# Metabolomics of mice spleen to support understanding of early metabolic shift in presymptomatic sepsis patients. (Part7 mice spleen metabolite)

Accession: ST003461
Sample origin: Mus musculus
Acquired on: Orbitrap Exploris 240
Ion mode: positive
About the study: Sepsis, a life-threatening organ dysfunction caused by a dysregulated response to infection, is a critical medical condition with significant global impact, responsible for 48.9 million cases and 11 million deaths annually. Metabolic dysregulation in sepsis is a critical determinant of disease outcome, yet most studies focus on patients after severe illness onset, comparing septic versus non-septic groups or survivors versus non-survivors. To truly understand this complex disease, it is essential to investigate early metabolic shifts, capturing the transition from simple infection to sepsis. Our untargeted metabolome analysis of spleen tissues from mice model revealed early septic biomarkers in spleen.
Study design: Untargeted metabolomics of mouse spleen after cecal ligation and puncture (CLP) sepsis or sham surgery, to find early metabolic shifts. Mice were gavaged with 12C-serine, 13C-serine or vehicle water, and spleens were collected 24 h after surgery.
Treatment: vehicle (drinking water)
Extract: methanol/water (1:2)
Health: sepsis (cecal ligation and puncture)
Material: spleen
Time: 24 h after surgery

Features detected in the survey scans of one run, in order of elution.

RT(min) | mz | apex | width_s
1.28 | 289.162 | 6.0e5 | 3
1.28 | 120.102 | 4.8e5 | 4
1.28 | 205.082 | 4.5e5 | 3
1.28 | 219.027 | 3.2e5 | 5
1.28 | 163.060 | 1.9e5 | 6
1.28 | 244.093 | 1.8e5 | 3
1.28 | 285.119 | 1.8e5 | 5
1.28 | 233.144 | 1.6e5 | 3
1.28 | 313.310 | 1.5e5 | 320
1.28 | 127.039 | 1.4e5 | 4
1.29 | 180.087 | 4.6e5 | 6
1.29 | 303.178 | 3.5e5 | 2
1.29 | 217.082 | 3.1e5 | 3
1.29 | 85.028 | 2.8e5 | 4
1.29 | 145.050 | 2.6e5 | 4
1.30 | 207.098 | 6.3e5 | 3
1.30 | 166.053 | 2.8e5 | 3
1.30 | 189.087 | 2.7e5 | 4
1.30 | 176.103 | 2.1e5 | 3
1.32 | 244.166 | 2.7e5 | 3
1.32 | 210.097 | 2.4e5 | 4
1.32 | 233.063 | 2.3e5 | 4
1.32 | 247.153 | 2.2e5 | 3
1.32 | 241.129 | 1.9e5 | 3
1.32 | 228.108 | 1.9e5 | 2
1.32 | 146.081 | 1.7e5 | 4
1.33 | 204.098 | 5.5e5 | 3
1.33 | 173.042 | 5.5e5 | 3
1.33 | 186.087 | 4.2e5 | 3
1.33 | 262.103 | 4.0e5 | 5
1.33 | 187.071 | 3.7e5 | 3
1.33 | 168.087 | 2.2e5 | 3
1.33 | 318.202 | 1.8e5 | 3
1.33 | 150.076 | 1.4e5 | 3
1.34 | 147.076 | 1.0e6 | 3
1.34 | 198.089 | 8.7e5 | 3
1.34 | 186.076 | 7.3e5 | 3
1.34 | 244.079 | 5.4e5 | 3
1.34 | 222.097 | 3.6e5 | 3
1.34 | 159.076 | 3.5e5 | 5
1.34 | 138.055 | 3.2e5 | 3
1.34 | 260.053 | 3.1e5 | 3
1.34 | 126.055 | 2.2e5 | 3
1.34 | 208.653 | 1.6e5 | 3
1.34 | 119.959 | 1.5e5 | 7
1.34 | 133.050 | 1.4e5 | 3
1.35 | 177.087 | 1.5e6 | 3
1.35 | 113.000 | 6.7e5 | 3
1.35 | 187.037 | 6.3e5 | 3
1.35 | 235.092 | 4.3e5 | 3
1.35 | 201.087 | 4.1e5 | 3
1.35 | 168.066 | 2.9e5 | 3
1.35 | 240.096 | 1.4e5 | 3
1.36 | 370.074 | 4.1e5 | 3
1.37 | 276.167 | 1.4e6 | 3
1.37 | 87.044 | 1.1e6 | 3
1.37 | 86.060 | 6.7e5 | 3
1.37 | 192.980 | 1.7e5 | 3
1.38 | 290.146 | 5.4e5 | 3
1.38 | 114.091 | 2.7e5 | 12
1.38 | 115.037 | 2.0e5 | 4
1.40 | 275.135 | 1.1e6 | 3
1.40 | 191.103 | 5.9e5 | 3
1.40 | 69.137 | 5.3e5 | 3
1.40 | 73.969 | 4.3e5 | 52
1.40 | 172.166 | 4.2e5 | 3
1.40 | 111.148 | 3.2e5 | 3
1.40 | 257.124 | 2.5e5 | 3
1.40 | 173.092 | 2.2e5 | 3
1.40 | 120.066 | 1.7e5 | 4
1.41 | 69.045 | 1.4e6 | 4
1.41 | 102.091 | 8.8e5 | 3
1.41 | 85.028 | 4.1e5 | 3
1.41 | 163.110 | 4.1e5 | 3
1.41 | 119.959 | 1.6e5 | 3
1.42 | 188.176 | 1.4e6 | 3
1.42 | 245.077 | 6.3e5 | 3
1.42 | 263.087 | 5.4e5 | 3
1.42 | 216.632 | 1.3e5 | 3
1.43 | 118.086 | 1.3e6 | 5
1.43 | 247.042 | 6.3e5 | 3
1.43 | 177.087 | 4.8e5 | 3
1.43 | 289.187 | 3.8e5 | 3
1.43 | 224.076 | 3.6e5 | 2
1.43 | 147.076 | 2.4e5 | 3
1.43 | 242.087 | 2.4e5 | 2
1.43 | 189.039 | 2.3e5 | 3
1.43 | 263.016 | 2.0e5 | 2
1.44 | 235.092 | 1.2e6 | 3
1.45 | 391.182 | 3.4e5 | 3
1.46 | 205.082 | 7.6e5 | 3
1.46 | 278.128 | 5.6e5 | 3
1.46 | 221.113 | 5.0e5 | 3
1.46 | 382.182 | 3.0e5 | 2
1.46 | 230.113 | 1.8e5 | 3
1.46 | 231.098 | 1.5e5 | 3
1.48 | 337.161 | 1.1e6 | 3
1.48 | 162.076 | 5.9e5 | 3
1.48 | 222.097 | 5.8e5 | 4
1.48 | 244.079 | 4.5e5 | 5
1.48 | 215.995 | 3.7e5 | 3
1.48 | 144.066 | 3.0e5 | 4
1.48 | 138.052 | 1.5e5 | 3
1.49 | 204.087 | 8.3e5 | 6
1.49 | 137.071 | 5.2e5 | 3
1.49 | 102.055 | 3.1e5 | 2
1.50 | 186.076 | 4.7e5 | 6
1.50 | 187.071 | 1.6e5 | 5
1.51 | 138.055 | 1.9e5 | 4
1.51 | 173.042 | 1.6e5 | 3
1.52 | 118.086 | 1.1e6 | 6
1.52 | 69.045 | 5.2e5 | 4
1.52 | 247.042 | 3.4e5 | 4
1.52 | 189.039 | 2.7e5 | 3
1.52 | 224.076 | 2.4e5 | 3
1.52 | 242.087 | 2.3e5 | 3
1.52 | 176.128 | 2.0e5 | 3
1.53 | 224.113 | 5.7e5 | 3
1.53 | 206.102 | 1.6e5 | 3
1.55 | 489.114 | 1.1e6 | 2
1.55 | 304.162 | 8.5e5 | 3
1.55 | 201.632 | 3.3e5 | 3
1.55 | 87.055 | 3.0e5 | 3
1.55 | 130.050 | 2.7e5 | 3
1.55 | 177.956 | 2.2e5 | 21
1.55 | 194.048 | 2.0e5 | 2
1.55 | 134.961 | 1.6e5 | 26
1.55 | 112.051 | 1.3e5 | 3
1.56 | 203.103 | 1.4e6 | 2
1.56 | 244.165 | 1.4e6 | 2
1.56 | 148.060 | 1.4e6 | 3
1.56 | 200.103 | 1.2e6 | 3
1.56 | 102.055 | 1.0e6 | 3
1.56 | 227.114 | 8.5e5 | 2
1.56 | 276.192 | 8.5e5 | 2
1.56 | 187.071 | 6.0e5 | 3
1.56 | 162.956 | 5.4e5 | 3
1.56 | 258.109 | 5.1e5 | 3
1.56 | 133.074 | 5.0e5 | 3
1.56 | 272.172 | 4.1e5 | 2
1.56 | 248.124 | 4.0e5 | 3
1.56 | 205.082 | 3.6e5 | 3
1.56 | 162.076 | 2.8e5 | 3
1.56 | 278.128 | 2.8e5 | 3
1.56 | 250.086 | 2.8e5 | 2
1.56 | 377.203 | 2.7e5 | 2
1.56 | 129.102 | 2.7e5 | 3
1.56 | 173.092 | 2.6e5 | 3
1.56 | 262.103 | 2.4e5 | 4
1.56 | 130.086 | 2.3e5 | 4
1.56 | 163.940 | 2.2e5 | 3
1.56 | 235.092 | 2.2e5 | 3
1.56 | 88.039 | 2.1e5 | 3
1.56 | 172.992 | 1.9e5 | 28
1.56 | 172.108 | 1.7e5 | 3
1.56 | 221.113 | 1.6e5 | 3
1.56 | 223.075 | 1.5e5 | 2
1.56 | 144.102 | 1.5e5 | 3
1.56 | 230.113 | 1.4e5 | 3
1.56 | 190.132 | 1.3e5 | 4
1.57 | 244.129 | 5.7e5 | 2
1.57 | 260.197 | 4.2e5 | 3
1.57 | 156.077 | 2.4e5 | 3
1.57 | 193.064 | 1.8e5 | 4
1.58 | 215.016 | 5.1e5 | 3
1.58 | 237.135 | 2.3e5 | 3
1.58 | 292.103 | 2.0e5 | 3
1.59 | 74.096 | 2.7e5 | 19
1.59 | 126.022 | 1.5e5 | 3
1.59 | 168.032 | 1.3e5 | 3
1.61 | 186.106 | 3.4e5 | 3
1.61 | 283.169 | 2.1e5 | 4
1.61 | 232.091 | 1.5e5 | 3
1.63 | 277.103 | 9.9e5 | 3
1.63 | 259.092 | 7.3e5 | 3
1.63 | 99.044 | 1.4e5 | 5
1.64 | 84.044 | 5.5e5 | 4
1.65 | 104.107 | 3.1e5 | 11
1.66 | 217.118 | 6.0e5 | 3
1.67 | 288.228 | 8.8e5 | 3
1.67 | 217.068 | 4.3e5 | 3
1.67 | 163.060 | 3.4e5 | 3
1.67 | 85.028 | 1.6e5 | 3
1.67 | 145.050 | 1.3e5 | 3
1.69 | 69.045 | 4.2e5 | 8
1.70 | 89.964 | 6.6e5 | 20
1.70 | 74.096 | 6.6e5 | 6
1.70 | 260.172 | 4.7e5 | 4
1.70 | 275.171 | 2.8e5 | 3
1.72 | 75.100 | 1.3e5 | 4
1.75 | 127.073 | 1.9e5 | 3
1.76 | 302.067 | 4.0e5 | 3
1.76 | 204.147 | 3.6e5 | 3
1.76 | 114.091 | 2.5e5 | 45
1.76 | 201.645 | 1.6e5 | 4
1.78 | 232.129 | 1.3e6 | 4
1.78 | 147.076 | 1.0e6 | 3
1.78 | 90.055 | 6.4e5 | 4
1.78 | 69.045 | 4.3e5 | 8
1.78 | 169.058 | 1.9e5 | 3
1.78 | 133.061 | 1.4e5 | 4
1.80 | 173.092 | 3.1e5 | 3
1.81 | 72.081 | 1.5e6 | 3
1.81 | 250.809 | 3.8e5 | 2
1.81 | 402.669 | 3.2e5 | 2
1.81 | 399.144 | 2.8e5 | 3
1.83 | 253.129 | 1.0e6 | 3
1.83 | 73.084 | 5.3e5 | 3
1.83 | 218.011 | 5.1e5 | 3
1.83 | 255.098 | 2.4e5 | 3
1.83 | 123.055 | 2.4e5 | 5
1.83 | 235.119 | 1.5e5 | 3
1.84 | 290.182 | 8.1e5 | 3
1.84 | 204.098 | 6.2e5 | 3
1.84 | 347.199 | 5.1e5 | 3
1.84 | 187.071 | 4.9e5 | 3
1.84 | 431.236 | 4.0e5 | 2
1.84 | 170.045 | 1.5e5 | 3
1.85 | 278.153 | 1.3e6 | 3
1.85 | 317.193 | 5.4e5 | 3
1.85 | 199.069 | 4.6e5 | 3
1.85 | 159.076 | 4.1e5 | 3
1.85 | 226.080 | 2.0e5 | 4
1.85 | 145.061 | 1.9e5 | 3
1.86 | 231.145 | 7.2e5 | 3
1.88 | 265.112 | 1.3e6 | 3
1.88 | 222.112 | 1.2e6 | 7
1.88 | 289.187 | 4.8e5 | 3
1.88 | 74.096 | 3.2e5 | 3
1.88 | 287.117 | 2.7e5 | 3
1.88 | 374.215 | 1.5e5 | 3
1.89 | 198.209 | 1.5e6 | 3
1.89 | 207.098 | 1.1e6 | 3
1.89 | 69.045 | 3.5e5 | 4
1.89 | 255.145 | 2.9e5 | 3
1.89 | 120.066 | 1.4e5 | 3
1.90 | 245.113 | 4.3e5 | 3
1.90 | 189.087 | 3.5e5 | 3
1.90 | 167.091 | 3.3e5 | 17
1.90 | 180.069 | 3.0e5 | 3
1.90 | 417.198 | 2.2e5 | 3
1.91 | 116.071 | 1.2e6 | 2
1.91 | 214.640 | 5.7e5 | 6
1.91 | 74.060 | 5.1e5 | 3
1.91 | 369.709 | 1.5e5 | 3
1.91 | 369.250 | 1.5e5 | 7
1.91 | 305.043 | 1.4e5 | 3
1.92 | 284.135 | 3.7e5 | 3
1.92 | 132.958 | 2.9e5 | 46
1.93 | 130.050 | 1.1e6 | 3
1.93 | 185.128 | 1.7e5 | 8
1.93 | 189.073 | 1.6e5 | 18
1.94 | 251.671 | 2.2e5 | 4
1.96 | 246.181 | 7.5e5 | 4
1.96 | 173.092 | 4.7e5 | 5
1.96 | 69.045 | 3.2e5 | 5
1.97 | 234.108 | 1.3e6 | 3
1.97 | 276.166 | 4.4e5 | 3
1.97 | 217.082 | 2.5e5 | 3
1.97 | 203.103 | 2.0e5 | 13
1.97 | 146.118 | 1.4e5 | 21
1.98 | 89.964 | 5.2e5 | 8
1.98 | 212.113 | 4.5e5 | 4
1.98 | 260.172 | 2.8e5 | 4
1.98 | 205.082 | 2.2e5 | 3
1.98 | 180.087 | 1.5e5 | 4
1.98 | 223.148 | 1.5e5 | 3
1.99 | 217.068 | 8.9e5 | 4
1.99 | 272.172 | 6.2e5 | 4
1.99 | 145.050 | 4.2e5 | 4
1.99 | 163.060 | 2.0e5 | 3
1.99 | 85.028 | 1.9e5 | 4
1.99 | 195.086 | 1.3e5 | 3
2.01 | 235.092 | 2.0e5 | 3
2.02 | 256.090 | 2.9e5 | 3
2.02 | 145.061 | 1.7e5 | 3
2.03 | 69.045 | 3.2e5 | 5
2.03 | 150.969 | 1.7e5 | 30
2.04 | 317.193 | 1.6e5 | 4
2.07 | 84.044 | 6.6e5 | 3
2.07 | 262.176 | 1.4e5 | 4
2.08 | 102.055 | 3.2e5 | 4
2.08 | 251.070 | 1.4e5 | 4
2.09 | 391.182 | 2.0e5 | 4
2.10 | 190.964 | 2.3e5 | 4
2.10 | 308.899 | 1.3e5 | 5
2.13 | 264.101 | 3.0e5 | 4
2.14 | 101.060 | 6.0e5 | 2
2.14 | 74.096 | 2.0e5 | 3
2.15 | 73.969 | 3.2e5 | 5
2.17 | 69.045 | 3.7e5 | 9
2.17 | 147.076 | 1.7e5 | 4
2.18 | 189.123 | 8.6e5 | 4
2.18 | 230.113 | 3.0e5 | 4
2.18 | 348.151 | 2.0e5 | 4
2.21 | 201.123 | 3.0e5 | 4
2.21 | 72.081 | 2.4e5 | 4
2.25 | 112.051 | 4.6e5 | 4
2.30 | 69.045 | 3.8e5 | 7
2.34 | 249.983 | 2.8e5 | 4
2.34 | 102.055 | 1.9e5 | 4
2.36 | 278.153 | 2.3e5 | 4
2.41 | 274.187 | 6.0e5 | 4
2.41 | 237.090 | 2.0e5 | 4
2.42 | 231.116 | 1.8e5 | 16
2.43 | 289.187 | 8.2e5 | 4
2.45 | 118.086 | 9.6e5 | 11
2.45 | 85.028 | 3.9e5 | 2
2.45 | 69.045 | 3.7e5 | 8
2.45 | 303.177 | 3.5e5 | 4
2.45 | 74.096 | 2.2e5 | 35
2.45 | 119.959 | 2.0e5 | 21
2.46 | 205.121 | 2.4e5 | 4
2.47 | 145.049 | 6.8e5 | 4
2.47 | 85.028 | 6.4e5 | 3
2.47 | 73.969 | 3.3e5 | 17
2.48 | 308.091 | 5.8e5 | 4
2.48 | 90.055 | 3.1e5 | 5
2.48 | 183.074 | 2.3e5 | 3
2.51 | 69.045 | 3.9e5 | 8
2.53 | 227.103 | 1.9e5 | 5
2.53 | 244.129 | 1.7e5 | 4
2.53 | 226.119 | 1.6e5 | 5
2.55 | 276.167 | 7.4e5 | 4
2.56 | 117.959 | 1.5e6 | 7
2.56 | 84.044 | 2.1e5 | 5
2.58 | 120.065 | 8.2e5 | 2
2.59 | 118.086 | 9.4e5 | 13
2.60 | 173.092 | 8.1e5 | 4
2.60 | 213.085 | 2.7e5 | 4
2.61 | 200.103 | 1.2e6 | 4
2.61 | 201.087 | 1.1e6 | 4
2.63 | 240.095 | 1.4e5 | 4
2.64 | 84.044 | 5.0e5 | 7
2.65 | 370.172 | 1.6e5 | 5
2.68 | 306.159 | 1.1e6 | 5
2.70 | 89.964 | 7.1e5 | 10
2.70 | 275.135 | 2.3e5 | 4
2.71 | 73.969 | 2.8e5 | 8
2.76 | 74.096 | 2.2e5 | 36
2.78 | 118.086 | 9.2e5 | 7
2.80 | 235.092 | 1.6e5 | 4
2.86 | 248.124 | 1.2e6 | 5
2.89 | 118.086 | 9.4e5 | 8
2.89 | 230.113 | 1.9e5 | 4
2.89 | 231.097 | 1.9e5 | 5
2.91 | 324.167 | 2.4e5 | 12
2.94 | 310.176 | 3.1e5 | 5
2.96 | 215.648 | 2.4e5 | 5
2.99 | 89.964 | 7.3e5 | 34
3.00 | 262.176 | 1.0e6 | 5
3.00 | 262.140 | 4.9e5 | 5
3.00 | 187.108 | 1.6e5 | 24
3.01 | 166.086 | 2.2e5 | 4
3.04 | 319.140 | 2.2e5 | 5
3.09 | 72.081 | 6.0e5 | 4
3.11 | 349.208 | 7.3e5 | 5
3.11 | 204.087 | 4.1e5 | 5
3.11 | 186.076 | 1.6e5 | 5
3.14 | 173.092 | 1.9e5 | 5
3.17 | 212.113 | 1.7e5 | 5
3.19 | 275.135 | 2.5e5 | 4
3.24 | 290.171 | 5.0e5 | 5
3.27 | 84.044 | 2.2e5 | 15
3.29 | 221.113 | 5.5e5 | 4
3.29 | 203.103 | 2.8e5 | 4
3.30 | 191.103 | 1.5e6 | 4
3.30 | 330.693 | 2.4e5 | 6
3.30 | 173.092 | 1.6e5 | 4
3.32 | 73.969 | 3.2e5 | 38
3.35 | 118.086 | 9.3e5 | 40
3.35 | 278.117 | 3.7e5 | 5
3.35 | 266.075 | 3.3e5 | 5
3.36 | 80.049 | 5.6e5 | 90
3.37 | 251.106 | 2.9e5 | 5
3.44 | 89.964 | 7.7e5 | 15
3.44 | 135.969 | 4.3e5 | 87
3.44 | 441.111 | 1.5e5 | 6
3.48 | 74.096 | 2.1e5 | 28
3.49 | 304.162 | 8.7e5 | 5
3.49 | 246.145 | 5.0e5 | 4
3.49 | 240.095 | 1.3e5 | 4
3.53 | 201.087 | 3.2e5 | 5
3.54 | 205.118 | 4.3e5 | 4
3.54 | 152.057 | 3.5e5 | 4
3.55 | 72.081 | 4.8e5 | 5
3.60 | 221.113 | 9.6e5 | 5
3.60 | 203.103 | 1.6e5 | 5
3.62 | 118.086 | 9.1e5 | 8
3.68 | 89.964 | 7.6e5 | 9
3.68 | 263.889 | 2.7e5 | 122
3.68 | 248.124 | 2.0e5 | 5
3.68 | 317.193 | 1.5e5 | 5
3.69 | 136.062 | 3.2e5 | 5
3.75 | 186.058 | 1.3e5 | 7
3.77 | 89.964 | 7.6e5 | 5
3.78 | 246.145 | 1.1e6 | 5
3.78 | 132.102 | 4.3e5 | 2
3.82 | 69.070 | 1.5e5 | 3
3.82 | 119.959 | 1.3e5 | 20
